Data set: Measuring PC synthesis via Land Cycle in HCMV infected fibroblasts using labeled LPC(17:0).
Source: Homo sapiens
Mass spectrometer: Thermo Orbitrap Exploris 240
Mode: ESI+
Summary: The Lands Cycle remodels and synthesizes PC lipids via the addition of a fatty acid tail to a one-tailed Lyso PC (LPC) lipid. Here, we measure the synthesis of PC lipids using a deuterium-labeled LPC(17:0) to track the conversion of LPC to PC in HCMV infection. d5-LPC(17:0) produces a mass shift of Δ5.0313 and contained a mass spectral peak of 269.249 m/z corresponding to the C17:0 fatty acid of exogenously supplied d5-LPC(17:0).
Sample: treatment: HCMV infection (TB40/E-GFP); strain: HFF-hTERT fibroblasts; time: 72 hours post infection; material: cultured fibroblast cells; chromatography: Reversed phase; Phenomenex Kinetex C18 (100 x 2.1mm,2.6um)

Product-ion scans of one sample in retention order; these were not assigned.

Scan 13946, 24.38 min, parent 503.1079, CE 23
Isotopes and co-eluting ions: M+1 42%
94.0131 (24), 107.9866 (26), 149.0454 (32), 203.0707 (25), 281.0512 (52), 299.0620 (71), 415.0367 (100), 503.1074 (36)

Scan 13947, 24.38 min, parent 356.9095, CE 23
146.0735 (94), 162.8555 (87), 216.0746 (100), 266.1917 (94)

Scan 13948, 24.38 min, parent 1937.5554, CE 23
205.0603 (82), 267.7897 (75), 371.8255 (100), 489.0212 (77)

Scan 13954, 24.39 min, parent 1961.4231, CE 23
241.4635 (78), 349.5847 (75), 355.6797 (72), 404.4499 (70), 859.5335 (76), 1797.5367 (100)

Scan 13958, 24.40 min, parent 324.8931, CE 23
65.9005 (56), 111.9171 (59), 146.8181 (52), 160.9595 (51), 181.0158 (64), 202.0656 (100), 278.2725 (60), 284.8596 (58)

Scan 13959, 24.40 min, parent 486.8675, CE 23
53.6574 (88), 68.8625 (81), 87.3414 (82), 99.4084 (77), 124.6819 (76), 133.2238 (83), 133.3385 (87), 159.3928 (88), 163.5345 (84), 168.7294 (76), 179.1248 (98), 181.5391 (89), 185.5368 (83), 189.4644 (92), 362.7103 (100)

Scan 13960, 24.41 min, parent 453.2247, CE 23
105.1038 (48), 163.8176 (53), 294.7692 (53), 453.2260 (100)

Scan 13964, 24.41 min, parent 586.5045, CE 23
94.8743 (77), 243.7448 (72), 308.9984 (83), 348.1959 (90), 360.9151 (100), 471.1350 (88)

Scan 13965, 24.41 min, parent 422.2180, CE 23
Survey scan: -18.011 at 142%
130.9534 (92), 168.1141 (92), 206.2195 (100), 271.9150 (99)

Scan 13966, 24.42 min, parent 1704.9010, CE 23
286.6414 (78), 291.0930 (94), 410.4687 (89), 441.5824 (90), 475.7391 (96), 488.4637 (96), 531.0027 (79), 791.9828 (90), 908.6429 (90), 1439.6809 (100), 1456.6049 (84), 1613.0707 (95)

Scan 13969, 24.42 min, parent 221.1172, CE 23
50.0729 (6), 54.9986 (6), 90.0595 (6), 90.9767 (35), 92.1104 (7), 202.8312 (6), 221.1172 (100)

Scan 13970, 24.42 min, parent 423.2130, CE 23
66.9586 (8), 71.9168 (8), 76.0881 (8), 89.0674 (8), 202.0887 (14), 318.6903 (8), 423.2141 (100)

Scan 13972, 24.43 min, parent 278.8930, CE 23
94.9459 (93), 124.0443 (100), 232.2218 (89), 268.7979 (96)

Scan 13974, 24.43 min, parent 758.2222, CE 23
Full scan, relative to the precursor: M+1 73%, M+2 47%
80.9480 (11), 104.0750 (5), 107.9135 (6), 149.0454 (6), 167.0555 (11), 221.0847 (12), 239.0950 (23), 253.7987 (4), 270.7587 (5), 276.9228 (4), 281.0511 (31), 295.1028 (5), 299.0617 (100), 313.1145 (6), 341.0168 (9), 354.9143 (6), 355.0706 (42), 359.0280 (30), 369.1238 (7), 415.0370 (40), 429.0889 (62), 503.1074 (58)

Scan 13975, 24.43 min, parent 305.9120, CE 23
53.4099 (89), 57.4671 (100), 62.1910 (94), 63.8017 (87), 91.6442 (98), 113.1740 (90), 126.9000 (83), 130.3816 (93), 219.4303 (97)

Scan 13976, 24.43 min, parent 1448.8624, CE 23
169.9052 (88), 391.1446 (89), 505.2682 (76), 598.2004 (100), 628.9326 (91)

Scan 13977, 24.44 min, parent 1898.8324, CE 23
170.8598 (99), 242.2729 (72), 298.5562 (93), 414.1561 (95), 531.5505 (86), 770.0601 (83), 1285.5515 (100), 1820.2456 (85)

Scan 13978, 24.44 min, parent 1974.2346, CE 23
166.8381 (97), 178.0970 (100), 201.8717 (84), 207.5764 (90), 323.4388 (75), 354.2183 (81), 623.1483 (96), 642.3795 (93), 883.0303 (90), 1664.5862 (100), 1879.4573 (92)

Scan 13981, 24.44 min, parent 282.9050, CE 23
83.9461 (88), 88.9987 (100), 90.0089 (80)

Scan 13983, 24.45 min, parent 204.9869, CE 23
71.0417 (10), 78.0946 (10), 88.9782 (21), 204.9869 (100)

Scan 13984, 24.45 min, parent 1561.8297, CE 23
165.0330 (82), 208.6232 (80), 241.6903 (77), 625.2372 (89), 655.2205 (86), 1199.5013 (100), 1243.8616 (100)

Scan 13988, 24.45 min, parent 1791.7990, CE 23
217.1909 (71), 272.4358 (85), 319.2756 (100), 362.0789 (79), 730.4867 (91), 788.6475 (85), 932.1194 (83)

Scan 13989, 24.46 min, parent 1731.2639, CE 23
203.0851 (100), 341.3260 (34), 448.8486 (37), 528.8206 (34), 589.3275 (35), 1431.8019 (38), 1579.0397 (36), 1698.5535 (49)

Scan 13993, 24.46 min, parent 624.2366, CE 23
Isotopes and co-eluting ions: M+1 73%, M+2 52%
86.9760 (56), 192.0276 (63), 202.0656 (83), 233.8839 (53), 239.0944 (100), 260.8180 (67), 369.1222 (78)

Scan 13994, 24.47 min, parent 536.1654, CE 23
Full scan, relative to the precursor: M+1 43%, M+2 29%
127.9003 (27), 159.9892 (25), 176.2001 (24), 208.9168 (24), 223.7964 (27), 281.0521 (30), 299.0616 (100), 415.0374 (45), 503.1053 (56)

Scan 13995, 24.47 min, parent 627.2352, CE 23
100.9328 (94), 130.9265 (86), 224.0930 (94), 620.7186 (100)

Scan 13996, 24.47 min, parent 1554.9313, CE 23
156.0275 (91), 958.0405 (100)

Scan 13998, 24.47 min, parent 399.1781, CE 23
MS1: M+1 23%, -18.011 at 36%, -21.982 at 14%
123.8749 (2), 189.1759 (2), 198.0643 (2), 241.8191 (2), 244.9550 (2), 378.4162 (3), 399.1774 (100)

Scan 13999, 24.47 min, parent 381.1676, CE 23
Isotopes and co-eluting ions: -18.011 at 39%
105.0887 (8), 164.9199 (7), 222.1084 (8), 328.4055 (7), 381.1676 (100)

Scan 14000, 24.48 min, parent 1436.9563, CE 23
168.8434 (91), 168.9180 (88), 374.8537 (86), 696.0791 (100)
